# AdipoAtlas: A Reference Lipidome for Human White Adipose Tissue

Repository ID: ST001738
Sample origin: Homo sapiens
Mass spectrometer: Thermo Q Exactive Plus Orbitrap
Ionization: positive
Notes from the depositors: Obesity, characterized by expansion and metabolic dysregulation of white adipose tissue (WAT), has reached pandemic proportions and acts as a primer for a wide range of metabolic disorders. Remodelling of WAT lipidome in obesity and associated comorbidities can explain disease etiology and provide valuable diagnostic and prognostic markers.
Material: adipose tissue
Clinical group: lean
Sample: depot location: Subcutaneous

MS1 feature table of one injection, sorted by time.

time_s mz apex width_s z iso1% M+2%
971 149.023 2.7e6 3 - - -
972 158.027 2.4e7 22 1 7 -
972 216.085 1.3e7 24 - - -
972 141.000 7.0e6 6 - - -
972 212.074 2.0e6 14 - - -
973 125.986 1.8e6 8 1 5 -
977 149.023 2.7e6 6 - - -
978 146.980 5.2e6 8 - - -
980 141.000 7.2e6 5 - - -
980 217.089 1.6e6 126 - - -
980 816.707 4.3e6 36 1 55 -
980 177.055 1.7e6 12 - - -
981 821.663 4.7e6 36 1 58 16
982 838.640 2.7e6 33 - - -
983 214.084 2.3e6 18 - - -
984 103.956 2.9e6 6 - - -
984 125.986 1.9e6 5 - - -
985 177.055 1.6e6 17 - - -
986 144.982 1.1e7 10 - - -
987 149.023 2.6e6 6 - - -
988 100.076 4.0e6 22 - - -
988 214.095 1.9e6 19 - - -
989 216.085 1.3e7 27 - - -
989 146.980 4.9e6 8 - - -
989 103.956 2.8e6 4 1 3 49
989 118.087 2.4e6 45 - - -
991 198.185 1.4e7 5 - - -
992 158.027 2.4e7 7 - - -
992 103.956 2.8e6 2 - - -
995 144.982 1.1e7 2 - - -
995 214.095 1.9e6 11 - - -
995 159.030 1.8e6 17 - - -
997 103.956 2.9e6 8 - - -
999 158.027 2.4e7 9 1 6 -
999 199.189 1.9e6 10 - - -
999 141.000 7.3e6 13 - - -
1000 214.084 2.4e6 8 - - -
1004 144.982 1.1e7 4 - - -
1004 103.132 1.1e7 3 - - -
1005 146.980 5.1e6 41 - - -
1005 125.986 2.0e6 9 1 5 -
1005 103.132 1.1e7 18 - - -
1005 144.982 1.1e7 4 - - -
1005 214.095 1.9e6 8 - - -
1006 103.956 2.8e6 7 - - -
1006 149.023 2.7e6 5 - - -
1007 226.951 3.2e6 151 - - -
1007 103.956 2.4e6 2 - - -
1007 177.055 1.8e6 3 - - -
1008 212.074 2.0e6 29 - - -
1009 842.723 2.8e6 34 1 57 -
1009 214.085 2.3e6 16 - - -
1009 199.189 2.1e6 8 1 7 -
1010 198.185 1.4e7 26 1 11 1
1010 847.678 2.9e6 31 1 62 -
1010 863.652 2.9e6 32 1 63 -
1010 103.956 2.7e6 4 - - -
1011 158.027 2.4e7 10 - - -
1012 125.986 1.9e6 13 - - -
1013 149.023 2.7e6 7 - - -
1013 214.095 2.0e6 18 - - -
1013 677.551 3.1e6 10 1 43 -
1014 214.085 1.9e6 7 - - -
1014 216.085 1.3e7 17 - - -
1014 672.596 2.4e6 12 1 46 5
1015 103.956 2.9e6 5 - - -
1015 236.072 2.6e6 496 - - -
1015 177.055 1.9e6 13 - - -
1018 199.189 1.9e6 8 1 5 -
1019 889.668 1.9e6 18 1 59 24
1019 214.084 2.2e6 17 - - -
1020 158.027 2.3e7 13 1 7 5
1020 141.000 7.3e6 5 - - -
1020 873.694 2.0e6 22 1 64 -
1021 145.017 1.9e6 56 - - -
1021 149.023 2.8e6 6 - - -
1021 118.087 2.3e6 51 - - -
1022 144.982 1.1e7 25 - - -
1022 159.030 1.7e6 5 1 9 -
1023 761.605 3.2e6 12 1 52 12
1024 740.676 6.7e6 15 1 45 14
1024 745.631 4.8e6 11 1 49 13
1024 216.085 1.3e7 11 - - -
1025 141.000 7.0e6 3 - - -
1026 159.011 1.9e6 32 - - -
1026 125.986 1.8e6 7 - - -
1027 214.084 2.3e6 10 - - -
1028 149.023 2.7e6 3 - - -
1028 103.132 1.1e7 5 - - -
1029 199.189 2.0e6 26 - - -
1030 158.027 2.4e7 5 - - -
1030 787.621 7.5e6 19 1 53 -
1030 149.023 2.5e6 3 - - -
1031 198.185 1.4e7 36 1 1 1
1031 771.647 1.1e7 19 - - -
1031 141.000 7.0e6 7 - - -
1031 100.076 4.0e6 29 - - -
1032 214.085 2.1e6 13 - - -
1033 772.650 5.9e6 19 1 27 6
1034 159.030 1.8e6 25 - - -
